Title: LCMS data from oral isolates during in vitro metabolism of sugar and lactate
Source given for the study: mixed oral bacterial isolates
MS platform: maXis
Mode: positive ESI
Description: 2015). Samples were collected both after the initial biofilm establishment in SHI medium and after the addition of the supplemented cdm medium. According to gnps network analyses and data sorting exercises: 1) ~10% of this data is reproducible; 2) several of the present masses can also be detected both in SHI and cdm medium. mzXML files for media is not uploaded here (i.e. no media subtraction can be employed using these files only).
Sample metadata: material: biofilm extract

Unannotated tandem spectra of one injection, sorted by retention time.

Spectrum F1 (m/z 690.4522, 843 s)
150.1268 : 0.218 | 226.9464 : 0.125 | 667.4446 : 0.630 | 667.7801 : 1.000 | 668.1125 : 0.389 | 668.4517 : 0.300 | 668.7853 : 0.122 | 687.3983 : 0.164 | 688.3972 : 0.163 | 688.6136 : 0.520

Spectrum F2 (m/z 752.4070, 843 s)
150.1266 : 0.328 | 358.3163 : 0.075 | 616.5568 : 0.088 | 617.5527 : 0.075 | 688.6057 : 0.129 | 709.3743 : 1.000 | 710.3712 : 0.420 | 711.3760 : 0.523 | 712.3755 : 0.275 | 750.5809 : 0.079

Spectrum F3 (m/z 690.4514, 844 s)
150.1270 : 0.195 | 420.2322 : 0.117 | 619.5247 : 0.182 | 667.4480 : 0.779 | 667.7784 : 1.000 | 668.1172 : 0.538 | 668.4525 : 0.256 | 668.7741 : 0.132 | 688.4707 : 0.112 | 688.6121 : 0.321

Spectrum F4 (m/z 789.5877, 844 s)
136.1106 : 0.165 | 150.1262 : 0.641 | 184.0699 : 0.220 | 216.9163 : 0.148 | 226.9503 : 0.152 | 265.9622 : 0.181 | 668.1132 : 0.159 | 709.3677 : 0.163 | 747.5461 : 0.209 | 789.5785 : 1.000

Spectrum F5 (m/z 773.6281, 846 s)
136.1128 : 0.245 | 150.1271 : 1.000 | 430.9136 : 0.231 | 731.5624 : 0.367 | 732.5714 : 0.222 | 735.5995 : 0.390 | 769.6472 : 0.228 | 771.5078 : 0.305 | 771.5228 : 0.231 | 771.6761 : 0.305

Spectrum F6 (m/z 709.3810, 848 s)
135.1021 : 0.228 | 150.1267 : 1.000 | 471.2068 : 0.187 | 569.4864 : 0.202 | 665.5588 : 0.225 | 667.4449 : 0.196 | 667.7908 : 0.179 | 706.6061 : 0.210 | 707.4719 : 0.280 | 707.6123 : 0.242

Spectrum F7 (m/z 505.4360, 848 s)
196.1304 : 0.033 | 256.2619 : 0.064 | 284.2922 : 0.114 | 310.3009 : 0.038 | 436.9805 : 0.024 | 463.3560 : 0.054 | 465.3661 : 0.029 | 502.4070 : 0.029 | 503.4271 : 0.044 | 505.4291 : 1.000

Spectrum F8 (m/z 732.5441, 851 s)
116.0502 : 0.355 | 136.1126 : 0.341 | 150.1262 : 1.000 | 151.1309 : 0.341 | 172.1144 : 0.521 | 204.0855 : 0.407 | 729.8163 : 0.338 | 730.5341 : 0.355 | 730.7175 : 0.369 | 732.5340 : 0.400

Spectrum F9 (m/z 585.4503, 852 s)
150.1260 : 0.159 | 151.1311 : 0.083 | 310.3101 : 0.086 | 315.0041 : 0.056 | 582.5045 : 0.072 | 583.4306 : 0.198 | 583.4744 : 0.057 | 583.4867 : 0.092 | 583.5574 : 0.074 | 585.4463 : 1.000

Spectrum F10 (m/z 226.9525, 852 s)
125.1321 : 0.663 | 142.1579 : 0.528 | 157.0033 : 0.607 | 158.9706 : 1.000 | 167.1468 : 0.438 | 182.8953 : 0.640 | 184.1003 : 0.753 | 184.2108 : 0.539 | 195.0850 : 0.382 | 196.1093 : 0.562

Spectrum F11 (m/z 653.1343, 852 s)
150.1264 : 1.000 | 151.1291 : 0.198 | 158.9601 : 0.179 | 264.2649 : 0.293 | 317.9004 : 0.271 | 390.2493 : 0.171 | 611.4420 : 0.196 | 615.5334 : 0.189 | 634.6105 : 0.234 | 649.4792 : 0.280

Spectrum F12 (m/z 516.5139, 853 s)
150.1270 : 1.000 | 158.9633 : 0.192 | 226.9497 : 0.123 | 243.9409 : 0.136 | 381.2865 : 0.098 | 381.9630 : 0.101 | 432.9941 : 0.098 | 476.3882 : 0.104 | 513.8700 : 0.104 | 516.5139 : 0.211

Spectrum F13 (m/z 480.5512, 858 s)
135.0061 : 0.135 | 172.1105 : 0.146 | 343.3611 : 0.127 | 411.3851 : 0.151 | 414.2641 : 0.129 | 433.3800 : 0.127 | 439.1329 : 0.157 | 477.4197 : 0.212 | 477.8300 : 0.127 | 480.5497 : 1.000

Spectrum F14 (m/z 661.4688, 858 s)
150.1277 : 0.985 | 175.1309 : 0.662 | 247.8274 : 0.555 | 305.8710 : 0.557 | 389.2519 : 0.562 | 409.2639 : 0.715 | 409.7671 : 0.621 | 467.3051 : 0.697 | 496.3303 : 1.000 | 659.6116 : 0.799

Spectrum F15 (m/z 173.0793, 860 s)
135.1080 : 0.086 | 150.9756 : 0.059 | 157.0885 : 0.088 | 158.0903 : 0.098 | 159.0928 : 0.098 | 160.1010 : 0.094 | 173.0775 : 1.000

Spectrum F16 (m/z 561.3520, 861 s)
136.1101 : 0.261 | 150.1283 : 0.623 | 310.3120 : 0.329 | 311.3096 : 0.208 | 372.2342 : 0.430 | 374.2269 : 0.241 | 558.4977 : 0.284 | 559.4239 : 0.259 | 559.4967 : 0.542 | 561.3505 : 1.000

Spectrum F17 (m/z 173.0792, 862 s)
119.0744 : 0.054 | 120.9187 : 0.044 | 135.1046 : 0.051 | 143.0735 : 0.036 | 145.0729 : 0.053 | 156.0801 : 0.051 | 157.0831 : 0.025 | 159.1106 : 0.084 | 173.0781 : 1.000

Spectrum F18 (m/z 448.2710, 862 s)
124.0263 : 0.152 | 135.0087 : 0.139 | 149.0234 : 0.132 | 151.1285 : 0.152 | 167.9944 : 0.789 | 169.9902 : 0.214 | 243.9429 : 0.195 | 347.1782 : 0.139 | 445.3438 : 0.232 | 448.2731 : 1.000

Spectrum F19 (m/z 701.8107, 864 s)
150.1284 : 1.000 | 151.1308 : 0.225 | 226.9517 : 0.314 | 430.9099 : 0.223 | 566.8893 : 0.362 | 643.4739 : 0.180 | 698.6537 : 0.250 | 698.9907 : 0.196 | 699.5585 : 0.273 | 699.6591 : 0.219

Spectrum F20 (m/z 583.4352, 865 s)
107.9687 : 0.060 | 135.0096 : 0.093 | 137.1142 : 0.051 | 150.1278 : 0.348 | 283.2871 : 0.059 | 519.3768 : 0.054 | 580.5791 : 0.149 | 581.4689 : 0.077 | 581.5788 : 0.065 | 583.4324 : 1.000

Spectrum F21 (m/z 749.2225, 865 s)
116.0560 : 0.535 | 150.1263 : 1.000 | 151.1299 : 0.358 | 172.1168 : 0.670 | 173.0783 : 0.330 | 226.9556 : 0.439 | 745.5587 : 0.452 | 747.2205 : 0.624 | 747.5711 : 0.426 | 749.2189 : 0.457

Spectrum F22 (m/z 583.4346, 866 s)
150.1284 : 0.368 | 151.1281 : 0.081 | 187.0710 : 0.114 | 282.2826 : 0.102 | 483.3401 : 0.057 | 539.4229 : 0.050 | 580.5789 : 0.086 | 581.4812 : 0.148 | 581.5848 : 0.088 | 583.4321 : 1.000

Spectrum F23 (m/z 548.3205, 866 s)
150.1272 : 0.306 | 156.1373 : 0.124 | 298.3484 : 0.121 | 301.1765 : 0.116 | 327.1711 : 0.178 | 359.1999 : 1.000 | 360.2070 : 0.228 | 361.1998 : 0.804 | 546.4918 : 0.219 | 548.3174 : 0.225

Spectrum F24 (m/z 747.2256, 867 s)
136.1122 : 0.167 | 150.1277 : 1.000 | 151.1296 : 0.213 | 172.1176 : 0.378 | 217.1029 : 0.179 | 709.3735 : 0.190 | 744.6578 : 0.180 | 744.8320 : 0.185 | 745.5440 : 0.313 | 747.2158 : 0.380

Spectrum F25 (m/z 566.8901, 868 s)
158.9628 : 0.225 | 167.9922 : 0.202 | 226.9501 : 1.000 | 311.3022 : 0.236 | 362.9261 : 0.562 | 363.9399 : 0.213 | 520.5993 : 0.196 | 527.4282 : 0.198 | 564.5502 : 0.276 | 564.6003 : 0.204

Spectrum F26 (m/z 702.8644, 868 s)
150.1275 : 1.000 | 151.1315 : 0.208 | 158.9646 : 0.220 | 226.9532 : 0.350 | 430.9134 : 0.165 | 566.8881 : 0.143 | 698.9772 : 0.104 | 700.4615 : 0.116 | 700.5283 : 0.104 | 700.6679 : 0.153

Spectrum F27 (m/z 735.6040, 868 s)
150.1280 : 1.000 | 158.9640 : 0.366 | 164.1427 : 0.282 | 226.9514 : 0.342 | 530.8852 : 0.204 | 732.5412 : 0.386 | 732.5590 : 0.300 | 733.4877 : 0.201 | 733.5885 : 0.300 | 735.6072 : 0.988

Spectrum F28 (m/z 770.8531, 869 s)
136.1118 : 0.184 | 146.9773 : 0.146 | 150.1279 : 1.000 | 158.9646 : 0.153 | 226.9507 : 0.565 | 430.9132 : 0.184 | 498.9019 : 0.296 | 565.5479 : 0.138 | 572.0250 : 0.136 | 702.8386 : 0.138

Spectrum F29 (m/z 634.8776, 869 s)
150.1276 : 1.000 | 158.9645 : 0.452 | 226.9508 : 0.384 | 254.0498 : 0.158 | 362.9263 : 0.436 | 430.9133 : 0.345 | 597.4622 : 0.297 | 631.5250 : 0.173 | 632.5437 : 0.194 | 632.5762 : 0.267

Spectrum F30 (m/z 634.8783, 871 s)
150.1283 : 1.000 | 158.9651 : 0.407 | 226.9517 : 0.593 | 294.9380 : 0.271 | 362.9277 : 0.695 | 430.9143 : 0.375 | 569.4581 : 0.266 | 593.4006 : 0.191 | 631.4588 : 0.211 | 632.6083 : 0.534

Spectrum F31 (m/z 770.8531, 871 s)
136.1115 : 0.175 | 150.1299 : 1.000 | 158.9632 : 0.256 | 172.1134 : 0.172 | 184.0752 : 0.172 | 226.9526 : 0.580 | 498.8995 : 0.151 | 566.8880 : 0.231 | 634.8739 : 0.133 | 768.6368 : 0.167

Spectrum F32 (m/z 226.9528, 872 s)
95.0835 : 0.693 | 126.9651 : 0.727 | 128.1478 : 0.761 | 138.0835 : 0.614 | 142.1589 : 0.670 | 158.9634 : 1.000 | 184.2069 : 0.716 | 194.0952 : 0.773 | 212.1298 : 0.739 | 225.1380 : 0.693
